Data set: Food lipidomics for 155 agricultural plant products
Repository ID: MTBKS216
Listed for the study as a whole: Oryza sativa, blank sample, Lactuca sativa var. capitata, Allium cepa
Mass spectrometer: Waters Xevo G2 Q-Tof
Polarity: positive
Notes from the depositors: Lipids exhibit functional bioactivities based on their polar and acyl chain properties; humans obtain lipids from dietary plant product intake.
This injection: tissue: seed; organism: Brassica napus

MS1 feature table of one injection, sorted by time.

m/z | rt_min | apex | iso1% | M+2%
139.0377 | 0.77 | 3.8e2 | - | -
391.2781 | 0.79 | 8.3e2 | - | -
258.1143 | 0.79 | 6.6e2 | - | -
279.1568 | 0.79 | 5.9e2 | - | -
267.1464 | 0.79 | 5.4e2 | - | -
114.0950 | 0.79 | 5.8e2 | - | -
149.0227 | 0.80 | 4.9e2 | - | -
139.0486 | 0.80 | 3.9e2 | - | -
416.2195 | 0.81 | 1.1e3 | - | -
234.0560 | 0.81 | 4.0e2 | - | -
256.2211 | 0.81 | 6.6e2 | - | -
145.9849 | 0.81 | 4.2e2 | - | -
207.1647 | 0.82 | 4.9e2 | - | -
151.0983 | 0.82 | 4.0e2 | - | -
267.1398 | 0.82 | 3.8e2 | - | -
258.1132 | 0.82 | 4.1e2 | - | -
392.2847 | 0.82 | 3.7e2 | - | -
179.1287 | 0.82 | 4.3e2 | - | -
228.1972 | 0.84 | 1.3e3 | - | -
245.0074 | 0.84 | 4.2e2 | - | -
432.2520 | 0.84 | 4.9e2 | - | -
106.9043 | 0.84 | 4.5e2 | - | -
103.9578 | 0.85 | 1.2e3 | - | -
288.2886 | 0.85 | 4.2e2 | - | -
391.2843 | 0.85 | 6.7e2 | - | -
156.1185 | 0.85 | 4.1e2 | - | -
207.1573 | 0.85 | 3.4e2 | - | -
145.9859 | 0.86 | 4.8e2 | - | -
205.0655 | 0.86 | 3.7e2 | - | -
251.1808 | 0.86 | 8.3e2 | - | -
198.1851 | 0.87 | 6.5e2 | - | -
193.1384 | 0.87 | 4.2e2 | - | -
166.9603 | 0.87 | 8.0e2 | - | -
258.1168 | 0.87 | 3.6e2 | - | -
155.9775 | 0.87 | 3.4e2 | - | -
119.0876 | 0.88 | 3.7e2 | - | -
329.0016 | 0.88 | 3.3e2 | - | -
392.2934 | 0.88 | 5.1e2 | - | -
267.1491 | 0.89 | 6.9e2 | - | -
135.1165 | 0.90 | 5.4e2 | - | -
153.1272 | 0.90 | 5.4e2 | - | -
199.1760 | 0.90 | 6.7e2 | - | -
191.1783 | 0.90 | 4.5e2 | - | -
279.1528 | 0.91 | 4.2e2 | - | -
193.1484 | 0.91 | 3.5e2 | - | -
391.2843 | 0.91 | 7.9e2 | - | -
209.1891 | 0.91 | 4.4e2 | - | -
139.0519 | 0.92 | 4.7e2 | - | -
145.9860 | 0.93 | 8.0e2 | - | -
195.1201 | 0.93 | 5.9e2 | - | -
166.9624 | 0.93 | 3.9e2 | - | -
139.0408 | 0.93 | 7.3e2 | - | -
149.0239 | 0.94 | 6.2e2 | - | -
129.1073 | 0.94 | 8.2e2 | - | -
309.2277 | 0.94 | 4.1e2 | - | -
228.1934 | 0.95 | 1.1e3 | - | -
163.1280 | 0.95 | 4.2e2 | - | -
251.1878 | 0.96 | 9.5e2 | - | -
149.0208 | 0.96 | 4.4e2 | - | -
182.9822 | 0.96 | 4.6e2 | - | -
111.1196 | 0.96 | 3.9e2 | - | -
199.1633 | 0.97 | 5.3e2 | - | -
105.9570 | 0.97 | 5.7e2 | - | -
193.1394 | 0.97 | 4.1e2 | - | -
145.9904 | 0.97 | 3.2e2 | - | -
391.2729 | 0.98 | 3.9e2 | - | -
190.9575 | 0.99 | 1.9e3 | - | -
114.0914 | 0.99 | 5.8e2 | - | -
251.1911 | 1.00 | 6.6e2 | - | -
294.2079 | 1.00 | 6.4e2 | - | -
164.9580 | 1.00 | 4.2e2 | - | -
145.9861 | 1.01 | 4.1e2 | - | -
199.1730 | 1.01 | 5.8e2 | - | -
251.1815 | 1.02 | 8.6e2 | - | -
119.0894 | 1.03 | 5.6e2 | - | -
195.1208 | 1.03 | 7.4e2 | - | -
418.2343 | 1.03 | 7.0e2 | - | -
105.9537 | 1.03 | 6.8e2 | - | -
139.0432 | 1.04 | 6.6e2 | - | -
197.0062 | 1.04 | 3.3e2 | - | -
391.2862 | 1.04 | 7.1e2 | - | -
129.1026 | 1.05 | 1.0e3 | - | -
187.1269 | 1.05 | 5.4e2 | - | -
155.9722 | 1.05 | 3.5e2 | - | -
121.1236 | 1.05 | 3.3e2 | - | -
228.1985 | 1.06 | 1.2e3 | - | -
215.0194 | 1.06 | 7.5e2 | - | -
151.0972 | 1.06 | 4.7e2 | - | -
195.1255 | 1.06 | 4.2e2 | - | -
295.2168 | 1.07 | 4.8e2 | - | -
139.0405 | 1.07 | 4.8e2 | - | -
163.0750 | 1.08 | 7.2e2 | - | -
114.0924 | 1.08 | 6.1e2 | - | -
182.1898 | 1.08 | 4.8e2 | - | -
139.0495 | 1.08 | 4.3e2 | - | -
241.2096 | 1.08 | 3.5e2 | - | -
267.1433 | 1.08 | 6.3e2 | - | -
172.1505 | 1.09 | 3.8e2 | - | -
195.1185 | 1.09 | 3.3e2 | - | -
279.1567 | 1.09 | 8.1e2 | - | -
